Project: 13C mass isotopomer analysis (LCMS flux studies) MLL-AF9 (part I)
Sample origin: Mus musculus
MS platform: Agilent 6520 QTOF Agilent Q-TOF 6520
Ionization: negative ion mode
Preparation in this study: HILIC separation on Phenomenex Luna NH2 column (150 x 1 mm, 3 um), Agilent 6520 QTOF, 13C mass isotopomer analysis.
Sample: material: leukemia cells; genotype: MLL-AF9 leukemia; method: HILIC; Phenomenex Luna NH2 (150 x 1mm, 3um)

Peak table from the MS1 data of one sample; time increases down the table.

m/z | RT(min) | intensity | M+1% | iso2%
258.764 | 18.12 | 1.5e3 | - | -
260.918 | 18.14 | 3.4e3 | - | -
330.079 | 18.14 | 1.6e3 | - | -
308.077 | 18.16 | 1.4e3 | - | -
160.841 | 18.17 | 2.4e3 | - | -
344.031 | 18.19 | 2.1e3 | - | -
162.837 | 18.21 | 2.1e3 | - | -
210.930 | 18.24 | 2.4e3 | - | -
488.263 | 18.24 | 1.3e3 | - | -
217.002 | 18.26 | 1.3e3 | - | -
388.126 | 18.27 | 1.9e3 | - | -
690.167 | 18.27 | 1.6e3 | - | -
311.911 | 18.27 | 1.3e3 | - | -
234.920 | 18.34 | 1.5e3 | - | -
235.180 | 18.34 | 1.5e3 | - | -
156.989 | 18.37 | 1.7e3 | - | -
286.909 | 18.39 | 1.6e3 | - | -
345.088 | 18.41 | 3.2e3 | - | -
274.051 | 18.41 | 2.5e3 | - | -
808.116 | 18.41 | 2.2e3 | 43 | -
403.554 | 18.42 | 1.5e3 | - | -
522.029 | 18.46 | 2.1e3 | 26 | 26
208.534 | 18.46 | 1.7e3 | - | -
484.043 | 18.46 | 1.6e3 | 30 | -
317.096 | 18.46 | 1.5e3 | - | -
230.528 | 18.47 | 5.3e3 | 27 | -
502.026 | 18.47 | 2.8e3 | 40 | 62
466.080 | 18.47 | 1.5e3 | - | -
573.953 | 18.49 | 1.8e3 | 40 | 68
195.809 | 18.49 | 1.5e3 | - | -
580.256 | 18.51 | 1.4e3 | - | -
256.766 | 18.51 | 1.3e3 | - | -
338.988 | 18.52 | 5.8e3 | 16 | -
378.949 | 18.52 | 4.0e3 | - | -
59.014 | 18.52 | 2.2e3 | - | -
141.016 | 18.52 | 2.1e3 | - | -
486.248 | 18.52 | 2.0e3 | - | -
593.863 | 18.52 | 1.5e3 | - | -
502.252 | 18.52 | 1.4e3 | - | -
452.879 | 18.52 | 1.3e3 | - | -
389.125 | 18.52 | 1.2e3 | - | -
376.941 | 18.54 | 3.3e3 | - | -
471.257 | 18.54 | 1.6e3 | - | -
343.001 | 18.54 | 1.3e3 | - | -
519.933 | 18.56 | 4.9e3 | - | -
402.009 | 18.56 | 2.0e3 | - | -
444.237 | 18.56 | 1.7e3 | - | -
517.272 | 18.56 | 1.6e3 | - | -
531.284 | 18.56 | 1.4e3 | - | -
489.274 | 18.57 | 2.4e3 | - | -
445.026 | 18.57 | 1.7e3 | - | -
446.030 | 18.57 | 1.5e3 | - | -
553.902 | 18.57 | 1.2e3 | - | -
479.970 | 18.59 | 2.4e3 | - | -
515.952 | 18.62 | 1.4e3 | - | -
652.045 | 18.64 | 2.4e3 | - | -
567.929 | 18.64 | 1.4e3 | - | -
733.768 | 18.66 | 1.6e3 | 40 | -
529.970 | 18.66 | 1.5e3 | 62 | -
527.278 | 18.66 | 1.3e3 | - | -
547.953 | 18.67 | 5.4e3 | 26 | -
565.929 | 18.67 | 5.1e3 | - | -
563.930 | 18.67 | 3.1e3 | 44 | -
346.060 | 18.67 | 2.5e3 | - | -
729.765 | 18.67 | 2.1e3 | - | -
486.248 | 18.67 | 1.7e3 | - | -
403.998 | 18.67 | 1.5e3 | - | -
587.966 | 18.67 | 1.5e3 | 38 | 38
144.868 | 18.67 | 1.4e3 | - | -
484.967 | 18.69 | 5.6e3 | - | -
486.973 | 18.69 | 3.5e3 | 31 | -
408.010 | 18.69 | 3.2e3 | - | -
430.033 | 18.69 | 1.7e3 | - | -
656.833 | 18.69 | 1.7e3 | - | -
347.082 | 18.69 | 1.6e3 | - | -
134.045 | 18.69 | 1.5e3 | - | -
715.788 | 18.69 | 1.5e3 | 33 | -
587.971 | 18.69 | 1.4e3 | 40 | 40
192.956 | 18.69 | 1.3e3 | - | -
531.290 | 18.69 | 1.2e3 | - | -
158.924 | 18.71 | 5.3e3 | - | -
217.003 | 18.71 | 4.3e3 | - | -
346.056 | 18.71 | 2.8e3 | - | -
639.858 | 18.71 | 2.4e3 | 30 | -
524.932 | 18.71 | 2.4e3 | - | -
579.912 | 18.71 | 2.2e3 | - | -
463.972 | 18.71 | 1.8e3 | 25 | -
358.155 | 18.71 | 1.6e3 | - | -
641.871 | 18.71 | 1.6e3 | - | -
632.808 | 18.71 | 1.5e3 | - | -
601.895 | 18.72 | 3.7e3 | 34 | -
504.942 | 18.72 | 1.8e3 | - | -
523.927 | 18.72 | 1.8e3 | - | -
621.881 | 18.72 | 1.8e3 | - | -
596.846 | 18.72 | 1.7e3 | - | -
655.832 | 18.74 | 6.0e3 | - | -
402.994 | 18.74 | 4.4e3 | - | -
657.830 | 18.74 | 4.2e3 | 29 | -
428.027 | 18.74 | 2.8e3 | - | -
558.872 | 18.74 | 2.7e3 | 44 | 40
603.904 | 18.74 | 2.7e3 | - | -
174.952 | 18.74 | 2.3e3 | - | -
594.849 | 18.74 | 1.7e3 | - | -
659.840 | 18.74 | 1.7e3 | - | -
429.029 | 18.74 | 1.6e3 | - | -
805.697 | 18.74 | 1.5e3 | 32 | 66
585.911 | 18.74 | 1.5e3 | - | -
515.282 | 18.76 | 2.6e3 | - | -
731.762 | 18.76 | 2.3e3 | 38 | -
382.548 | 18.76 | 2.0e3 | - | -
347.087 | 18.76 | 1.4e3 | 34 | -
146.865 | 18.76 | 1.3e3 | - | -
522.922 | 18.77 | 3.0e3 | - | -
766.104 | 18.79 | 2.7e3 | 39 | -
804.061 | 18.81 | 1.5e3 | - | -
513.295 | 18.84 | 2.8e3 | - | -
503.272 | 18.84 | 2.3e3 | - | -
487.280 | 18.86 | 3.7e3 | - | -
345.089 | 18.86 | 3.1e3 | - | -
501.264 | 18.86 | 2.0e3 | - | -
344.032 | 18.86 | 1.8e3 | - | -
488.270 | 18.86 | 1.6e3 | - | -
664.321 | 18.86 | 1.4e3 | 63 | -
327.029 | 18.86 | 1.3e3 | - | -
340.994 | 18.87 | 1.6e3 | - | -
330.082 | 18.87 | 1.4e3 | - | -
499.277 | 18.87 | 1.3e3 | - | -
283.262 | 18.89 | 1.9e3 | - | -
744.085 | 18.91 | 5.5e3 | 35 | -
782.040 | 18.91 | 3.3e3 | - | -
371.536 | 18.92 | 3.0e3 | 38 | -
527.277 | 18.92 | 1.3e3 | - | -
331.104 | 18.94 | 2.6e3 | - | -
819.994 | 18.94 | 1.8e3 | 38 | 29
260.760 | 18.94 | 1.7e3 | - | -
112.896 | 18.96 | 3.6e3 | - | -
344.034 | 18.97 | 1.8e3 | - | -
249.035 | 18.99 | 3.1e3 | - | -
330.078 | 18.99 | 1.3e3 | - | -
110.898 | 19.01 | 5.5e3 | - | -
258.763 | 19.01 | 2.5e3 | - | -
174.951 | 19.01 | 2.0e3 | - | -
316.722 | 19.01 | 1.3e3 | - | -
336.690 | 19.04 | 1.3e3 | - | -
334.693 | 19.09 | 2.5e3 | - | -
283.261 | 19.11 | 1.8e3 | - | -
256.766 | 19.16 | 1.8e3 | - | -
156.988 | 19.16 | 1.8e3 | - | -
108.901 | 19.19 | 4.0e3 | - | -
330.698 | 19.19 | 1.7e3 | - | -
271.157 | 19.21 | 2.0e3 | - | -
174.954 | 19.22 | 2.6e3 | - | -
304.063 | 19.22 | 1.3e3 | - | -
233.923 | 19.22 | 1.3e3 | - | -
332.695 | 19.24 | 3.1e3 | - | -
92.927 | 19.32 | 1.8e3 | - | -
866.122 | 19.32 | 1.3e3 | - | -
198.954 | 19.36 | 1.7e3 | - | -
288.065 | 19.39 | 1.3e3 | - | -
347.091 | 19.44 | 1.6e3 | - | -
174.951 | 19.47 | 2.6e3 | - | -
517.269 | 19.47 | 1.6e3 | - | -
260.919 | 19.49 | 4.2e3 | - | -
283.263 | 19.49 | 1.7e3 | - | -
327.032 | 19.49 | 1.4e3 | - | -
535.081 | 19.49 | 1.2e3 | 33 | -
344.032 | 19.52 | 1.8e3 | - | -
559.937 | 19.54 | 2.1e3 | 29 | -
521.982 | 19.57 | 4.9e3 | - | -
389.124 | 19.57 | 1.3e3 | - | -
246.889 | 19.59 | 1.3e3 | - | -
174.955 | 19.61 | 2.1e3 | - | -
217.004 | 19.61 | 1.6e3 | - | -
499.280 | 19.62 | 1.3e3 | - | -
329.095 | 19.64 | 1.6e3 | - | -
389.119 | 19.64 | 1.4e3 | - | -
672.220 | 19.67 | 1.5e3 | - | -
558.065 | 19.69 | 1.3e3 | 36 | -
249.035 | 19.71 | 3.3e3 | - | -
1012.434 | 19.76 | 1.5e3 | - | -
286.911 | 19.76 | 1.4e3 | - | -
331.100 | 19.79 | 2.0e3 | - | -
329.091 | 19.79 | 1.6e3 | - | -
347.090 | 19.84 | 1.8e3 | - | -
440.871 | 19.87 | 1.5e3 | - | -
283.263 | 19.92 | 1.7e3 | - | -
317.098 | 19.96 | 1.6e3 | - | -
692.165 | 19.96 | 1.2e3 | - | -
134.894 | 19.97 | 2.6e3 | - | -
329.093 | 19.97 | 1.7e3 | - | -
330.080 | 19.97 | 1.5e3 | - | -
488.268 | 19.97 | 1.3e3 | - | -
288.067 | 19.97 | 1.3e3 | - | -
513.295 | 20.02 | 2.2e3 | - | -
195.810 | 20.02 | 1.6e3 | - | -
261.054 | 20.04 | 1.3e3 | - | -
261.055 | 20.07 | 1.3e3 | - | -
234.921 | 20.12 | 1.5e3 | - | -
444.238 | 20.17 | 1.7e3 | - | -
249.034 | 20.19 | 3.0e3 | - | -
329.091 | 20.24 | 1.9e3 | - | -
249.036 | 20.27 | 2.9e3 | - | -
235.180 | 20.27 | 1.4e3 | - | -
331.103 | 20.29 | 2.2e3 | - | -
325.031 | 20.29 | 2.1e3 | - | -
389.124 | 20.29 | 1.4e3 | - | -
489.273 | 20.31 | 2.0e3 | - | -
196.904 | 20.31 | 1.3e3 | - | -
304.063 | 20.34 | 1.3e3 | - | -
174.953 | 20.36 | 2.5e3 | - | -
389.119 | 20.37 | 1.4e3 | - | -
195.809 | 20.39 | 1.7e3 | - | -
670.222 | 20.41 | 2.1e3 | - | -
488.272 | 20.44 | 1.3e3 | - | -
325.029 | 20.47 | 2.0e3 | - | -
311.910 | 20.47 | 1.7e3 | - | -
283.261 | 20.47 | 1.6e3 | - | -
235.179 | 20.47 | 1.4e3 | - | -
503.273 | 20.51 | 2.1e3 | - | -
558.063 | 20.52 | 1.2e3 | - | -
471.256 | 20.56 | 1.3e3 | - | -
197.807 | 20.57 | 1.9e3 | - | -
325.033 | 20.62 | 1.6e3 | - | -
423.094 | 20.62 | 1.3e3 | - | -
515.282 | 20.64 | 1.6e3 | - | -
388.129 | 20.64 | 1.5e3 | - | -
275.934 | 20.64 | 1.4e3 | - | -
234.922 | 20.66 | 1.7e3 | - | -
283.263 | 20.66 | 1.7e3 | - | -
271.156 | 20.71 | 1.4e3 | - | -
501.260 | 20.74 | 1.5e3 | - | -
249.037 | 20.79 | 2.4e3 | - | -
515.287 | 20.79 | 1.7e3 | - | -
234.920 | 20.81 | 1.7e3 | - | -
141.016 | 20.82 | 1.7e3 | - | -
210.930 | 20.86 | 2.7e3 | - | -
635.248 | 20.89 | 1.9e3 | - | -
233.923 | 20.89 | 1.6e3 | - | -
249.035 | 20.91 | 2.7e3 | - | -
439.873 | 20.92 | 1.3e3 | - | -
198.953 | 21.01 | 2.3e3 | - | -
207.068 | 21.02 | 2.0e3 | - | -
217.003 | 21.06 | 1.3e3 | - | -
275.936 | 21.09 | 2.0e3 | - | -
381.905 | 21.09 | 1.3e3 | - | -
210.930 | 21.12 | 3.0e3 | - | -
155.946 | 21.12 | 1.5e3 | - | -
233.924 | 21.14 | 1.7e3 | - | -
271.158 | 21.14 | 1.4e3 | - | -
362.893 | 21.14 | 1.3e3 | - | -
274.051 | 21.16 | 1.9e3 | - | -
672.221 | 21.19 | 1.6e3 | - | -
501.264 | 21.19 | 1.3e3 | - | -
261.918 | 21.21 | 1.3e3 | - | -
617.239 | 21.26 | 1.9e3 | - | -
331.098 | 21.26 | 1.5e3 | - | -
329.093 | 21.27 | 1.7e3 | - | -
335.897 | 21.29 | 1.8e3 | - | -
388.129 | 21.29 | 1.8e3 | - | -
617.235 | 21.29 | 1.7e3 | - | -
156.944 | 21.31 | 1.3e3 | - | -
157.122 | 21.39 | 1.8e3 | - | -
331.103 | 21.39 | 1.6e3 | - | -
439.871 | 21.39 | 1.3e3 | - | -
381.904 | 21.44 | 1.4e3 | - | -
214.913 | 21.47 | 2.3e3 | - | -
331.099 | 21.47 | 1.9e3 | - | -
672.221 | 21.49 | 1.7e3 | - | -
318.887 | 21.49 | 1.5e3 | - | -
472.251 | 21.52 | 1.3e3 | - | -
160.841 | 21.54 | 2.6e3 | - | -
198.954 | 21.59 | 2.5e3 | - | -
271.156 | 21.62 | 1.3e3 | - | -
441.870 | 21.64 | 1.2e3 | - | -
247.040 | 21.69 | 5.4e3 | - | -
277.931 | 21.72 | 1.5e3 | - | -
325.028 | 21.72 | 1.4e3 | - | -
155.946 | 21.74 | 1.7e3 | - | -
217.005 | 21.81 | 1.3e3 | - | -
670.221 | 21.84 | 2.1e3 | - | -
617.237 | 21.87 | 1.8e3 | - | -
379.907 | 21.92 | 2.6e3 | - | -
207.068 | 21.94 | 2.0e3 | - | -
283.263 | 21.96 | 1.4e3 | - | -
134.894 | 21.97 | 1.7e3 | - | -
484.876 | 22.04 | 1.3e3 | - | -
174.954 | 22.16 | 3.4e3 | - | -
141.016 | 22.22 | 1.5e3 | - | -
380.905 | 22.26 | 5.6e3 | - | -
195.030 | 22.27 | 1.4e3 | - | -
217.002 | 22.31 | 1.7e3 | - | -
195.809 | 22.34 | 1.5e3 | - | -
292.890 | 22.34 | 1.2e3 | - | -
484.878 | 22.39 | 1.3e3 | - | -
362.894 | 22.41 | 1.8e3 | - | -
331.093 | 22.41 | 1.3e3 | - | -
382.902 | 22.42 | 1.2e3 | - | -
217.004 | 22.44 | 2.1e3 | - | -
198.954 | 22.46 | 2.7e3 | - | -
234.922 | 22.46 | 2.5e3 | - | -
307.077 | 22.49 | 2.0e3 | - | -
329.092 | 22.52 | 1.3e3 | - | -
379.908 | 22.56 | 3.0e3 | - | -
283.263 | 22.56 | 1.7e3 | - | -
308.077 | 22.57 | 1.3e3 | - | -
261.920 | 22.59 | 1.3e3 | - | -
288.911 | 22.61 | 1.3e3 | - | -
381.905 | 22.69 | 1.9e3 | - | -
277.932 | 22.77 | 1.6e3 | - | -
333.915 | 22.77 | 1.6e3 | - | -
207.069 | 22.81 | 2.0e3 | - | -
275.934 | 22.82 | 2.0e3 | - | -
503.275 | 22.84 | 1.3e3 | - | -
318.887 | 22.89 | 1.9e3 | - | -
442.870 | 22.91 | 1.4e3 | - | -
214.914 | 22.94 | 3.1e3 | - | -
434.892 | 22.94 | 2.0e3 | - | -
115.076 | 22.94 | 1.5e3 | - | -
263.006 | 22.96 | 1.4e3 | - | -
331.918 | 22.99 | 4.4e3 | - | -
381.907 | 23.06 | 1.6e3 | - | -
278.929 | 23.06 | 1.3e3 | - | -
441.871 | 23.07 | 1.8e3 | - | -
544.846 | 23.07 | 1.3e3 | - | -
286.911 | 23.11 | 2.6e3 | 21 | 62
314.905 | 23.14 | 5.6e3 | - | -
618.233 | 23.14 | 1.9e3 | - | -
484.879 | 23.14 | 1.5e3 | - | -
313.908 | 23.16 | 3.5e3 | - | -
160.842 | 23.17 | 2.3e3 | - | -
283.264 | 23.27 | 1.8e3 | - | -
329.922 | 23.31 | 3.9e3 | - | -
217.003 | 23.34 | 1.8e3 | - | -
263.004 | 23.34 | 1.5e3 | - | -
288.908 | 23.36 | 1.3e3 | - | -
439.875 | 23.39 | 2.8e3 | - | -
234.923 | 23.42 | 3.2e3 | 16 | -
307.079 | 23.42 | 1.8e3 | - | -
381.905 | 23.52 | 1.5e3 | - | -
434.895 | 23.54 | 1.7e3 | - | -
277.931 | 23.54 | 1.5e3 | - | -
209.934 | 23.54 | 1.3e3 | - | -
275.935 | 23.72 | 1.7e3 | - | -
337.898 | 23.74 | 2.6e3 | - | -
331.097 | 23.74 | 1.2e3 | - | -
195.810 | 23.76 | 1.3e3 | - | -
333.915 | 23.79 | 1.3e3 | - | -
195.033 | 23.81 | 1.2e3 | - | -
288.908 | 23.84 | 1.7e3 | - | -
263.006 | 23.94 | 1.6e3 | - | -
636.247 | 23.94 | 1.6e3 | - | -
440.871 | 23.97 | 4.7e3 | - | -
311.911 | 23.97 | 3.6e3 | - | -
196.903 | 24.01 | 2.4e3 | - | -
209.934 | 24.01 | 1.3e3 | - | -
248.974 | 24.09 | 1.7e3 | - | -
249.040 | 24.24 | 1.3e3 | - | -
217.003 | 24.36 | 1.7e3 | - | -
234.924 | 24.39 | 2.9e3 | - | -
635.249 | 24.39 | 1.4e3 | - | -
283.264 | 24.41 | 1.6e3 | - | -
115.076 | 24.42 | 1.3e3 | - | -
263.006 | 24.44 | 1.5e3 | - | -
670.222 | 24.47 | 1.8e3 | - | -
248.973 | 24.49 | 1.7e3 | - | -
981.019 | 24.51 | 3.9e3 | - | -
997.007 | 24.51 | 1.3e3 | - | -
249.038 | 24.52 | 1.4e3 | - | -
338.896 | 24.56 | 2.5e3 | - | -
143.108 | 24.59 | 1.3e3 | - | -
234.922 | 24.62 | 2.7e3 | - | -
379.909 | 24.67 | 1.9e3 | - | -
307.077 | 24.69 | 1.3e3 | - | -
217.001 | 24.74 | 1.5e3 | - | -
311.911 | 24.76 | 3.3e3 | - | -
288.911 | 24.77 | 1.7e3 | - | -
248.972 | 24.77 | 1.3e3 | - | -
318.888 | 24.86 | 2.0e3 | - | -
518.850 | 24.86 | 1.2e3 | - | -
263.004 | 24.92 | 1.6e3 | - | -
396.864 | 24.97 | 2.3e3 | - | -
288.910 | 25.01 | 2.0e3 | - | -
307.080 | 25.01 | 1.3e3 | - | -
274.880 | 25.01 | 1.2e3 | - | -
345.089 | 25.04 | 1.2e3 | - | -
439.875 | 25.14 | 2.1e3 | - | -
248.972 | 25.16 | 1.4e3 | - | -
197.808 | 25.17 | 1.4e3 | - | -
396.864 | 25.22 | 2.3e3 | - | -
263.007 | 25.22 | 1.7e3 | - | -
307.080 | 25.36 | 1.2e3 | - | -
247.043 | 25.37 | 2.8e3 | - | -
217.004 | 25.54 | 1.8e3 | - | -
329.093 | 25.59 | 1.2e3 | - | -
288.908 | 25.61 | 1.8e3 | - | -
318.888 | 25.67 | 1.5e3 | - | -
277.931 | 25.67 | 1.4e3 | - | -
197.810 | 25.74 | 1.5e3 | - | -
217.003 | 25.76 | 1.8e3 | - | -
338.893 | 26.02 | 2.0e3 | - | -
